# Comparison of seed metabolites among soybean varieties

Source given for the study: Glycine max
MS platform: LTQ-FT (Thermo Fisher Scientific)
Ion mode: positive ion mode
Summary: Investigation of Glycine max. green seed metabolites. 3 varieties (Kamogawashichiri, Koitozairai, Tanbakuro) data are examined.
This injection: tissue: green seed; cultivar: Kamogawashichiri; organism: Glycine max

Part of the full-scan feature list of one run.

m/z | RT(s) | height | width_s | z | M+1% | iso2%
810.896 | 747 | 1.1e3 | 77 | - | - | -
381.036 | 756 | 1.1e3 | 37 | - | - | -
353.168 | 759 | 1.3e3 | 8 | - | - | -
612.603 | 764 | 1.3e3 | 11 | - | - | -
469.241 | 770 | 2.1e3 | 14 | - | - | -
198.185 | 770 | 8.8e2 | 45 | - | - | -
1119.691 | 773 | 1.0e3 | 34 | - | - | -
470.358 | 773 | 8.5e2 | 43 | - | - | -
376.019 | 776 | 1.1e3 | 12 | - | - | -
540.947 | 779 | 1.7e3 | 49 | - | - | -
487.146 | 784 | 1.1e3 | 20 | - | - | -
1119.777 | 784 | 9.5e2 | 37 | - | - | -
420.186 | 787 | 5.1e3 | 11 | - | - | -
538.218 | 787 | 4.5e3 | 11 | 3 | 55 | -
438.197 | 787 | 4.5e3 | 17 | - | - | -
1141.660 | 787 | 1.5e3 | 198 | - | - | -
378.016 | 787 | 1.1e3 | 85 | - | - | -
391.284 | 790 | 2.8e3 | 708 | - | - | -
284.170 | 790 | 1.5e3 | 14 | - | - | -
485.124 | 793 | 6.1e3 | 11 | 1 | 28 | -
235.181 | 793 | 4.8e3 | 11 | 1 | 14 | -
242.566 | 793 | 2.2e3 | 11 | - | - | -
242.568 | 793 | 1.3e3 | 11 | - | - | -
1052.984 | 796 | 1.1e3 | 28 | - | - | -
348.130 | 798 | 2.5e3 | 17 | - | - | -
381.036 | 798 | 1.2e3 | 52 | - | - | -
198.186 | 798 | 1.1e3 | 23 | - | - | -
235.173 | 798 | 9.8e2 | 38 | - | - | -
235.176 | 798 | 9.7e2 | 101 | - | - | -
552.143 | 801 | 4.7e3 | 9 | - | - | -
266.232 | 801 | 1.3e3 | 35 | - | - | -
378.016 | 801 | 1.0e3 | 17 | - | - | -
376.048 | 804 | 8.8e2 | 88 | - | - | -
512.193 | 807 | 1.9e3 | 12 | - | - | -
249.206 | 810 | 1.2e3 | 86 | - | - | -
1104.708 | 810 | 8.8e2 | 21 | - | - | -
499.156 | 813 | 3.0e3 | 29 | 1 | 46 | -
235.180 | 816 | 6.0e3 | 35 | 1 | 17 | -
376.019 | 816 | 1.4e3 | 60 | - | - | -
609.267 | 816 | 1.3e3 | 77 | - | - | -
413.166 | 822 | 1.4e3 | 21 | - | - | -
428.187 | 825 | 2.0e3 | 15 | - | - | -
1124.682 | 825 | 1.2e3 | 40 | - | - | -
784.752 | 828 | 1.0e3 | 23 | - | - | -
607.259 | 831 | 1.6e3 | 16 | - | - | -
810.394 | 831 | 1.1e3 | 56 | - | - | -
401.690 | 834 | 3.1e3 | 9 | - | - | -
624.301 | 834 | 1.3e3 | 17 | - | - | -
377.043 | 836 | 8.3e2 | 25 | - | - | -
405.197 | 839 | 1.1e3 | 64 | - | - | -
1119.817 | 839 | 9.8e2 | 135 | - | - | -
236.184 | 839 | 9.8e2 | 24 | - | - | -
207.113 | 841 | 4.9e3 | 11 | - | - | -
166.086 | 841 | 4.7e3 | 11 | - | - | -
556.364 | 841 | 2.3e3 | 11 | - | - | -
379.039 | 841 | 1.9e3 | 142 | - | - | -
166.085 | 841 | 1.3e3 | 11 | - | - | -
811.920 | 844 | 1.8e3 | 58 | - | - | -
810.897 | 844 | 1.4e3 | 35 | - | - | -
376.048 | 844 | 1.4e3 | 86 | - | - | -
378.016 | 844 | 1.4e3 | 39 | - | - | -
166.084 | 844 | 1.0e3 | 33 | - | - | -
1494.511 | 844 | 9.6e2 | 44 | - | - | -
166.084 | 844 | 8.3e2 | 11 | - | - | -
311.128 | 847 | 2.9e3 | 19 | - | - | -
311.117 | 847 | 2.8e3 | 16 | - | - | -
541.281 | 849 | 8.8e2 | 57 | - | - | -
235.181 | 855 | 6.7e3 | 11 | - | - | -
378.016 | 855 | 1.1e3 | 11 | - | - | -
376.124 | 858 | 3.0e3 | 16 | - | - | -
376.019 | 858 | 1.1e3 | 24 | - | - | -
1104.708 | 858 | 8.4e2 | 92 | - | - | -
585.719 | 861 | 3.8e3 | 11 | - | - | -
378.021 | 861 | 1.3e3 | 165 | - | - | -
294.264 | 861 | 1.0e3 | 58 | - | - | -
337.160 | 861 | 1.0e3 | 14 | - | - | -
585.194 | 863 | 1.7e3 | 8 | - | - | -
585.231 | 863 | 1.7e3 | 13 | - | - | -
485.141 | 863 | 9.7e2 | 16 | - | - | -
220.118 | 866 | 3.7e3 | 16 | - | - | -
1102.787 | 866 | 1.3e3 | 118 | - | - | -
609.267 | 868 | 1.2e3 | 44 | - | - | -
785.154 | 868 | 9.8e2 | 34 | - | - | -
266.232 | 871 | 9.2e2 | 28 | - | - | -
376.019 | 874 | 1.3e3 | 14 | - | - | -
966.434 | 874 | 1.1e3 | 25 | - | - | -
408.114 | 880 | 2.1e3 | 25 | - | - | -
965.934 | 883 | 9.8e2 | 20 | - | - | -
1118.772 | 886 | 1.3e3 | 12 | - | - | -
249.206 | 889 | 1.2e3 | 45 | - | - | -
378.016 | 889 | 1.2e3 | 23 | - | - | -
377.043 | 889 | 8.1e2 | 38 | - | - | -
391.087 | 894 | 1.2e3 | 33 | - | - | -
266.232 | 894 | 1.2e3 | 65 | - | - | -
235.180 | 897 | 8.0e3 | 49 | - | - | -
379.039 | 897 | 2.0e3 | 60 | - | - | -
376.019 | 897 | 1.5e3 | 26 | - | - | -
386.674 | 899 | 4.3e3 | 10 | 2 | 49 | -
386.680 | 899 | 4.2e3 | 10 | - | - | -
387.188 | 899 | 3.4e3 | 10 | - | - | -
